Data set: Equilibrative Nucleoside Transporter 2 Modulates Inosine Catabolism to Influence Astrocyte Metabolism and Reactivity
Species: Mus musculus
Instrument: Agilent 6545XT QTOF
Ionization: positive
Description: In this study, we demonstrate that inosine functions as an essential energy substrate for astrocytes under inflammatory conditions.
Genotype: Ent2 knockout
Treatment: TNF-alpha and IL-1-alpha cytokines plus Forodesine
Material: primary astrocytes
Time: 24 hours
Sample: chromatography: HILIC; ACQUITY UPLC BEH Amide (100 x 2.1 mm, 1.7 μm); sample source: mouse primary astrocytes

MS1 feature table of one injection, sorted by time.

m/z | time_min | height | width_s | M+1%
104.008 | 1.30 | 8.9e2 | 1 | -
53.039 | 1.30 | 8.9e2 | 2 | -
145.032 | 1.30 | 7.3e2 | 2 | -
168.066 | 1.30 | 6.8e2 | 2 | -
55.018 | 1.30 | 5.9e2 | 2 | -
163.043 | 1.31 | 1.3e3 | 2 | -
636.397 | 1.31 | 9.9e2 | 2 | -
76.009 | 1.31 | 8.8e2 | 4 | -
570.357 | 1.31 | 8.6e2 | 2 | -
182.190 | 1.31 | 8.4e2 | 2 | -
113.071 | 1.31 | 7.6e2 | 3 | -
504.318 | 1.31 | 6.6e2 | 2 | -
702.436 | 1.31 | 5.8e2 | 2 | -
614.383 | 1.32 | 1.0e3 | 2 | 51
658.408 | 1.32 | 9.7e2 | 2 | -
592.371 | 1.32 | 9.3e2 | 3 | 63
680.423 | 1.32 | 7.0e2 | 2 | 79
168.011 | 1.32 | 6.9e2 | 2 | -
526.331 | 1.32 | 5.9e2 | 2 | -
724.449 | 1.32 | 5.1e2 | 2 | 57
299.985 | 1.33 | 9.6e2 | 8 | -
199.054 | 1.33 | 6.5e2 | 2 | -
131.070 | 1.33 | 2.9e2 | 3 | -
100.040 | 1.34 | 7.2e2 | 9 | -
282.191 | 1.34 | 6.0e2 | 3 | -
251.125 | 1.34 | 4.3e2 | 9 | -
316.284 | 1.34 | 3.7e2 | 2 | -
269.135 | 1.34 | 3.6e2 | 6 | -
250.093 | 1.34 | 3.3e2 | 2 | -
90.935 | 1.34 | 3.3e2 | 6 | -
118.122 | 1.34 | 2.6e2 | 2 | -
108.989 | 1.35 | 1.6e3 | 4 | -
272.975 | 1.35 | 7.6e2 | 7 | -
267.146 | 1.35 | 6.9e2 | 5 | -
285.097 | 1.35 | 5.8e2 | 5 | -
313.186 | 1.35 | 3.5e2 | 4 | -
171.101 | 1.35 | 2.8e2 | 5 | -
78.956 | 1.35 | 2.6e2 | 4 | -
253.202 | 1.35 | 6.8e2 | 5 | -
228.194 | 1.35 | 3.5e2 | 8 | -
138.938 | 1.36 | 1.6e3 | 6 | -
175.053 | 1.36 | 1.6e3 | 5 | -
201.103 | 1.36 | 1.5e3 | 10 | -
103.955 | 1.36 | 1.4e3 | 8 | -
487.790 | 1.36 | 5.9e2 | 5 | 55
105.954 | 1.36 | 5.7e2 | 8 | -
542.336 | 1.36 | 5.3e2 | 4 | 81
564.819 | 1.36 | 5.3e2 | 3 | -
146.081 | 1.36 | 5.0e2 | 6 | -
630.859 | 1.36 | 4.6e2 | 4 | -
608.846 | 1.36 | 4.2e2 | 3 | -
586.833 | 1.36 | 4.1e2 | 3 | -
175.097 | 1.36 | 3.7e2 | 8 | -
465.777 | 1.36 | 3.5e2 | 3 | -
250.988 | 1.36 | 3.4e2 | 7 | -
291.142 | 1.36 | 3.0e2 | 3 | -
760.459 | 1.37 | 1.3e3 | 5 | 71
531.816 | 1.37 | 8.6e2 | 3 | 56
474.290 | 1.37 | 8.5e2 | 5 | 55
132.065 | 1.37 | 7.6e2 | 6 | -
206.101 | 1.37 | 7.0e2 | 6 | -
509.803 | 1.37 | 6.9e2 | 4 | 51
140.937 | 1.37 | 6.9e2 | 7 | -
553.829 | 1.37 | 6.4e2 | 4 | 68
782.973 | 1.37 | 6.0e2 | 5 | 55
575.842 | 1.37 | 5.8e2 | 5 | 56
557.011 | 1.37 | 5.2e2 | 4 | -
597.855 | 1.37 | 4.4e2 | 4 | 74
652.872 | 1.37 | 3.8e2 | 4 | -
696.897 | 1.37 | 3.4e2 | 4 | -
203.139 | 1.38 | 1.5e3 | 5 | -
208.168 | 1.38 | 6.2e2 | 4 | -
109.065 | 1.38 | 5.3e2 | 3 | -
269.159 | 1.38 | 4.7e2 | 5 | -
172.133 | 1.38 | 4.6e2 | 6 | -
804.485 | 1.38 | 4.4e2 | 5 | -
165.091 | 1.38 | 3.9e2 | 7 | -
213.105 | 1.38 | 2.8e2 | 4 | -
138.066 | 1.39 | 1.3e3 | 11 | -
244.190 | 1.39 | 1.1e3 | 4 | -
198.185 | 1.39 | 9.6e2 | 3 | -
527.660 | 1.39 | 5.1e2 | 4 | 84
512.985 | 1.39 | 5.0e2 | 4 | -
391.284 | 1.39 | 4.1e2 | 9 | -
193.122 | 1.39 | 3.8e2 | 7 | -
179.106 | 1.39 | 3.6e2 | 8 | -
169.132 | 1.39 | 3.1e2 | 6 | -
782.472 | 1.40 | 9.1e2 | 6 | -
222.113 | 1.40 | 4.7e2 | 11 | -
155.070 | 1.40 | 4.6e2 | 17 | -
116.071 | 1.40 | 3.2e2 | 8 | -
144.065 | 1.40 | 7.9e2 | 7 | -
124.076 | 1.40 | 4.9e2 | 3 | -
209.155 | 1.40 | 4.2e2 | 10 | -
245.187 | 1.40 | 3.3e2 | 3 | -
81.913 | 1.40 | 2.7e2 | 4 | -
97.065 | 1.41 | 1.6e3 | 11 | -
208.155 | 1.41 | 8.7e2 | 6 | -
95.049 | 1.41 | 4.1e2 | 6 | -
94.065 | 1.41 | 4.0e2 | 7 | -
96.045 | 1.41 | 3.5e2 | 6 | -
225.132 | 1.42 | 7.0e2 | 12 | -
127.112 | 1.42 | 4.2e2 | 3 | -
148.097 | 1.42 | 3.1e2 | 4 | -
84.045 | 1.43 | 1.0e3 | 10 | -
137.097 | 1.43 | 5.1e2 | 9 | -
83.050 | 1.43 | 5.0e2 | 6 | -
143.117 | 1.43 | 5.0e2 | 36 | -
271.074 | 1.43 | 4.6e2 | 3 | -
195.100 | 1.43 | 4.0e2 | 5 | -
269.059 | 1.43 | 3.6e2 | 4 | -
86.060 | 1.44 | 1.4e3 | 14 | -
131.038 | 1.44 | 1.4e3 | 5 | -
74.060 | 1.44 | 1.1e3 | 5 | -
288.217 | 1.44 | 8.8e2 | 3 | -
84.986 | 1.44 | 5.1e2 | 5 | -
98.071 | 1.44 | 4.4e2 | 15 | -
223.977 | 1.44 | 4.0e2 | 7 | -
255.091 | 1.44 | 4.0e2 | 3 | -
277.085 | 1.44 | 3.7e2 | 2 | -
118.122 | 1.44 | 3.4e2 | 3 | -
121.036 | 1.44 | 3.0e2 | 3 | -
105.071 | 1.44 | 2.9e2 | 3 | -
399.347 | 1.45 | 6.0e2 | 10 | -
82.998 | 1.45 | 5.6e2 | 20 | -
183.102 | 1.45 | 5.5e2 | 12 | -
88.076 | 1.45 | 4.3e2 | 11 | -
166.086 | 1.45 | 3.9e2 | 6 | -
355.040 | 1.45 | 3.5e2 | 3 | -
327.179 | 1.45 | 3.4e2 | 6 | -
227.128 | 1.45 | 3.3e2 | 9 | -
235.119 | 1.45 | 3.1e2 | 2 | -
115.076 | 1.45 | 7.6e2 | 9 | -
336.975 | 1.45 | 7.5e2 | 4 | -
155.108 | 1.45 | 4.4e2 | 10 | -
259.967 | 1.45 | 4.3e2 | 4 | -
425.362 | 1.45 | 4.2e2 | 8 | -
447.343 | 1.45 | 3.2e2 | 7 | -
239.128 | 1.45 | 3.2e2 | 7 | -
449.358 | 1.45 | 2.8e2 | 3 | -
57.034 | 1.45 | 2.4e2 | 3 | -
134.082 | 1.46 | 1.4e3 | 5 | -
383.989 | 1.46 | 1.3e3 | 4 | -
103.086 | 1.46 | 1.0e3 | 11 | -
104.071 | 1.46 | 9.9e2 | 10 | -
404.087 | 1.46 | 6.8e2 | 7 | -
461.134 | 1.46 | 5.9e2 | 4 | -
421.328 | 1.46 | 5.7e2 | 12 | -
73.085 | 1.46 | 3.3e2 | 5 | -
111.044 | 1.47 | 1.0e3 | 4 | -
371.265 | 1.47 | 6.9e2 | 4 | -
212.165 | 1.47 | 4.7e2 | 4 | -
117.110 | 1.47 | 4.5e2 | 12 | -
149.082 | 1.47 | 4.4e2 | 4 | -
126.055 | 1.47 | 3.6e2 | 8 | -
413.265 | 1.47 | 2.8e2 | 4 | -
54.034 | 1.48 | 4.0e2 | 4 | -
467.245 | 1.48 | 3.2e2 | 2 | -
308.139 | 1.48 | 3.1e2 | 3 | -
252.158 | 1.49 | 2.7e2 | 3 | -
393.246 | 1.50 | 6.5e2 | 3 | -
95.060 | 1.50 | 5.5e2 | 18 | -
150.112 | 1.50 | 1.5e3 | 12 | -
263.012 | 1.50 | 1.0e3 | 6 | -
241.031 | 1.50 | 6.8e2 | 8 | -
525.018 | 1.50 | 4.4e2 | 4 | -
286.992 | 1.50 | 3.4e2 | 4 | -
217.104 | 1.52 | 5.4e2 | 7 | -
322.950 | 1.52 | 4.4e2 | 7 | -
546.999 | 1.52 | 4.2e2 | 6 | -
134.007 | 1.52 | 4.0e2 | 7 | -
562.973 | 1.52 | 3.0e2 | 2 | -
129.023 | 1.53 | 1.2e3 | 11 | -
143.030 | 1.53 | 7.9e2 | 10 | -
306.976 | 1.53 | 4.2e2 | 7 | -
82.914 | 1.53 | 2.4e2 | 3 | -
316.942 | 1.54 | 3.0e2 | 4 | -
113.115 | 1.56 | 3.3e2 | 6 | -
159.007 | 1.58 | 5.9e2 | 9 | -
213.032 | 1.60 | 4.9e2 | 11 | -
81.913 | 1.60 | 2.9e2 | 10 | -
112.095 | 1.62 | 3.1e2 | 9 | -
160.901 | 1.65 | 7.6e2 | 19 | -
85.910 | 1.65 | 4.5e2 | 64 | -
74.096 | 1.65 | 3.7e2 | 20 | -
100.076 | 1.66 | 3.8e2 | 3 | -
94.065 | 1.66 | 3.4e2 | 6 | -
200.095 | 1.67 | 1.2e3 | 21 | -
130.086 | 1.67 | 6.2e2 | 17 | -
124.076 | 1.67 | 5.9e2 | 8 | -
168.065 | 1.67 | 5.8e2 | 9 | -
229.100 | 1.67 | 5.4e2 | 8 | -
127.086 | 1.67 | 3.2e2 | 4 | -
98.060 | 1.68 | 4.3e2 | 8 | -
80.050 | 1.69 | 1.6e3 | 7 | -
123.055 | 1.69 | 8.2e2 | 9 | -
149.082 | 1.69 | 5.1e2 | 11 | -
110.059 | 1.69 | 4.3e2 | 5 | -
200.037 | 1.69 | 5.7e2 | 6 | -
99.055 | 1.69 | 4.0e2 | 5 | -
92.024 | 1.70 | 1.5e3 | 7 | -
181.123 | 1.70 | 3.1e2 | 6 | -
77.038 | 1.71 | 9.4e2 | 16 | -
163.053 | 1.71 | 4.1e2 | 5 | -
250.891 | 1.71 | 4.0e2 | 15 | -
222.113 | 1.72 | 4.2e2 | 17 | -
137.097 | 1.73 | 5.1e2 | 6 | -
82.998 | 1.73 | 4.1e2 | 13 | -
134.060 | 1.74 | 3.6e2 | 7 | -
79.054 | 1.75 | 7.9e2 | 8 | -
237.195 | 1.75 | 4.5e2 | 18 | -
123.117 | 1.75 | 4.3e2 | 13 | -
111.055 | 1.76 | 3.6e2 | 10 | -
169.133 | 1.76 | 3.4e2 | 10 | -
197.085 | 1.76 | 2.5e2 | 4 | -
117.110 | 1.77 | 6.2e2 | 12 | -
153.138 | 1.77 | 4.6e2 | 19 | -
150.112 | 1.78 | 1.5e3 | 8 | -
103.955 | 1.78 | 1.3e3 | 13 | -
104.107 | 1.78 | 6.0e2 | 39 | -
393.286 | 1.78 | 4.7e2 | 18 | -
132.102 | 1.78 | 3.5e2 | 3 | -
448.011 | 1.79 | 8.2e2 | 7 | -
70.066 | 1.79 | 4.6e2 | 14 | -
96.045 | 1.79 | 2.9e2 | 4 | -
201.102 | 1.79 | 1.2e3 | 14 | -
103.051 | 1.79 | 6.3e2 | 4 | -
181.059 | 1.79 | 4.4e2 | 7 | -
262.981 | 1.79 | 2.4e2 | 3 | -
124.076 | 1.80 | 6.8e2 | 5 | -
124.025 | 1.80 | 5.3e2 | 18 | -
101.108 | 1.80 | 4.3e2 | 8 | -
251.982 | 1.80 | 4.2e2 | 8 | -
83.050 | 1.80 | 3.3e2 | 12 | -
86.096 | 1.81 | 1.4e3 | 21 | -
147.169 | 1.81 | 1.2e3 | 21 | -
113.060 | 1.81 | 8.8e2 | 14 | -
223.977 | 1.81 | 7.5e2 | 10 | -
108.081 | 1.81 | 3.5e2 | 4 | -
95.060 | 1.81 | 3.4e2 | 9 | -
227.128 | 1.81 | 3.0e2 | 3 | -
55.054 | 1.82 | 5.4e2 | 12 | -
228.193 | 1.82 | 4.2e2 | 16 | -
75.092 | 1.82 | 3.7e2 | 4 | -
339.140 | 1.82 | 3.0e2 | 3 | -
234.917 | 1.82 | 2.9e2 | 10 | -
239.127 | 1.82 | 2.8e2 | 3 | -
248.065 | 1.82 | 2.5e2 | 3 | -
110.096 | 1.83 | 6.2e2 | 17 | -
105.954 | 1.83 | 4.9e2 | 12 | -
119.087 | 1.83 | 4.4e2 | 13 | -
198.197 | 1.83 | 4.3e2 | 21 | -
93.044 | 1.84 | 1.5e3 | 10 | -
139.075 | 1.84 | 7.0e2 | 15 | -
157.169 | 1.84 | 4.3e2 | 30 | -
181.010 | 1.84 | 3.4e2 | 2 | -
103.086 | 1.84 | 1.4e3 | 7 | -
97.065 | 1.84 | 1.4e3 | 15 | -
196.144 | 1.84 | 5.9e2 | 7 | -
195.138 | 1.84 | 5.4e2 | 13 | -
86.071 | 1.84 | 5.0e2 | 8 | -
196.169 | 1.84 | 4.2e2 | 15 | -
226.179 | 1.84 | 2.9e2 | 7 | -
122.081 | 1.85 | 1.4e3 | 7 | -
95.086 | 1.85 | 7.5e2 | 16 | -
118.122 | 1.85 | 6.3e2 | 6 | -
247.074 | 1.85 | 5.7e2 | 9 | -
225.132 | 1.85 | 4.9e2 | 17 | -
85.065 | 1.85 | 3.4e2 | 11 | -
139.051 | 1.86 | 1.6e3 | 9 | -
86.060 | 1.86 | 1.6e3 | 13 | -
376.183 | 1.86 | 1.1e3 | 4 | -
167.107 | 1.86 | 9.0e2 | 12 | -
100.113 | 1.86 | 8.0e2 | 4 | -
99.044 | 1.86 | 7.7e2 | 14 | -
175.002 | 1.86 | 7.1e2 | 5 | -
93.070 | 1.86 | 6.0e2 | 16 | -
83.085 | 1.86 | 5.1e2 | 7 | -
181.123 | 1.86 | 5.1e2 | 7 | -
155.107 | 1.86 | 4.2e2 | 8 | -
226.082 | 1.87 | 1.5e3 | 10 | 16
104.071 | 1.87 | 1.3e3 | 7 | -
81.070 | 1.87 | 8.4e2 | 14 | -
240.101 | 1.87 | 5.1e2 | 5 | -
112.095 | 1.87 | 3.4e2 | 12 | -
493.398 | 1.87 | 3.3e2 | 3 | -
231.080 | 1.88 | 1.5e3 | 4 | -
272.185 | 1.88 | 1.2e3 | 6 | -
80.948 | 1.88 | 9.0e2 | 3 | -
129.102 | 1.88 | 8.3e2 | 5 | -
287.143 | 1.88 | 6.6e2 | 4 | -
112.076 | 1.88 | 6.2e2 | 9 | -
128.071 | 1.88 | 6.2e2 | 10 | -
153.091 | 1.88 | 6.0e2 | 12 | -
253.061 | 1.88 | 4.9e2 | 2 | -
85.028 | 1.88 | 4.8e2 | 12 | -
141.091 | 1.88 | 4.2e2 | 13 | -
157.086 | 1.88 | 3.9e2 | 8 | -
337.142 | 1.88 | 3.6e2 | 4 | -
211.134 | 1.88 | 3.6e2 | 10 | -
421.328 | 1.88 | 3.5e2 | 2 | -
157.134 | 1.88 | 3.5e2 | 6 | -
193.122 | 1.88 | 2.8e2 | 3 | -
213.068 | 1.89 | 8.7e2 | 4 | -
112.895 | 1.89 | 8.4e2 | 3 | -
88.022 | 1.89 | 7.1e2 | 10 | -
96.922 | 1.89 | 6.9e2 | 3 | -
185.165 | 1.89 | 6.9e2 | 4 | -
427.377 | 1.89 | 6.4e2 | 10 | -
169.086 | 1.89 | 6.2e2 | 15 | -
109.101 | 1.89 | 5.6e2 | 15 | -
183.102 | 1.89 | 5.4e2 | 10 | -
142.122 | 1.89 | 4.9e2 | 19 | -
189.072 | 1.89 | 4.4e2 | 4 | -
82.040 | 1.89 | 4.1e2 | 3 | -
250.987 | 1.89 | 4.0e2 | 4 | -
55.029 | 1.89 | 3.8e2 | 3 | -
288.290 | 1.89 | 3.7e2 | 7 | -
290.123 | 1.89 | 3.6e2 | 5 | -
167.091 | 1.89 | 3.0e2 | 2 | -
123.081 | 1.89 | 1.4e3 | 16 | -
149.024 | 1.89 | 1.3e3 | 2 | -
116.053 | 1.89 | 1.2e3 | 10 | -
159.059 | 1.89 | 9.6e2 | 5 | -
120.020 | 1.89 | 9.5e2 | 4 | -
91.054 | 1.89 | 8.9e2 | 5 | -
99.055 | 1.89 | 8.5e2 | 4 | -
183.996 | 1.89 | 8.1e2 | 3 | -
399.346 | 1.89 | 7.9e2 | 6 | -
239.015 | 1.89 | 7.8e2 | 8 | -
391.284 | 1.89 | 7.7e2 | 3 | -
244.011 | 1.89 | 7.7e2 | 5 | -
181.999 | 1.89 | 7.6e2 | 3 | -
101.060 | 1.89 | 6.3e2 | 14 | -
207.025 | 1.89 | 6.2e2 | 2 | -
225.035 | 1.89 | 6.1e2 | 4 | -
165.009 | 1.89 | 5.3e2 | 3 | -
193.994 | 1.89 | 5.0e2 | 3 | -
343.005 | 1.89 | 4.9e2 | 2 | -
111.043 | 1.89 | 4.6e2 | 16 | -
166.086 | 1.89 | 4.5e2 | 8 | -
184.025 | 1.89 | 4.1e2 | 3 | -
100.040 | 1.89 | 4.0e2 | 4 | -
118.065 | 1.90 | 1.1e3 | 3 | -
444.056 | 1.90 | 1.1e3 | 4 | -
141.010 | 1.90 | 1.0e3 | 4 | -
711.068 | 1.90 | 9.6e2 | 4 | -
393.050 | 1.90 | 9.3e2 | 7 | -
499.056 | 1.90 | 7.4e2 | 4 | -
183.023 | 1.90 | 7.2e2 | 2 | -
501.052 | 1.90 | 5.7e2 | 4 | -
497.059 | 1.90 | 5.4e2 | 4 | -
446.052 | 1.91 | 1.4e3 | 4 | -
715.062 | 1.91 | 9.0e2 | 4 | -
713.064 | 1.91 | 8.7e2 | 4 | -
448.050 | 1.91 | 7.6e2 | 4 | -
442.059 | 1.91 | 5.1e2 | 3 | -
395.047 | 1.91 | 4.9e2 | 8 | -
709.071 | 1.91 | 3.8e2 | 3 | -
391.053 | 1.92 | 9.9e2 | 7 | -
717.059 | 1.92 | 4.9e2 | 3 | -
73.034 | 1.92 | 3.7e2 | 13 | -
552.059 | 1.93 | 3.6e2 | 3 | -
554.055 | 1.93 | 3.0e2 | 11 | -
336.053 | 1.94 | 1.0e3 | 15 | -
1196.082 | 1.94 | 5.3e2 | 12 | -
389.055 | 1.94 | 4.5e2 | 4 | -
1194.085 | 1.94 | 5.7e2 | 11 | -
553.056 | 1.94 | 3.2e2 | 10 | -
1198.079 | 1.97 | 4.0e2 | 11 | -
1192.088 | 2.02 | 5.0e2 | 12 | -
1190.090 | 2.03 | 2.7e2 | 10 | -
124.041 | 2.04 | 9.0e2 | 16 | -
69.114 | 2.04 | 3.1e2 | 5 | -
143.063 | 2.05 | 1.0e3 | 13 | -
126.037 | 2.05 | 5.3e2 | 14 | -
71.037 | 2.07 | 9.7e2 | 14 | -
289.040 | 2.07 | 6.1e2 | 13 | -
141.067 | 2.08 | 1.4e3 | 14 | -
90.061 | 2.08 | 1.1e3 | 12 | -
196.067 | 2.09 | 8.0e2 | 11 | -
234.041 | 2.09 | 7.9e2 | 14 | -
342.044 | 2.09 | 7.3e2 | 14 | -
249.070 | 2.09 | 4.3e2 | 12 | -
198.064 | 2.09 | 2.8e2 | 2 | -
230.046 | 2.09 | 1.4e3 | 14 | -
194.070 | 2.09 | 6.4e2 | 14 | -
246.170 | 2.09 | 6.1e2 | 4 | -
150.022 | 2.10 | 1.4e3 | 2 | -
107.087 | 2.11 | 1.0e3 | 15 | -
290.002 | 2.11 | 9.0e2 | 5 | -
197.973 | 2.11 | 5.8e2 | 5 | -
85.910 | 2.11 | 5.6e2 | 24 | -
185.993 | 2.11 | 5.4e2 | 5 | -
233.005 | 2.11 | 4.6e2 | 2 | -
142.122 | 2.11 | 4.4e2 | 22 | -
285.101 | 2.11 | 4.1e2 | 3 | -
81.913 | 2.11 | 4.0e2 | 14 | -
358.978 | 2.11 | 3.7e2 | 4 | -
159.051 | 2.11 | 3.5e2 | 2 | -
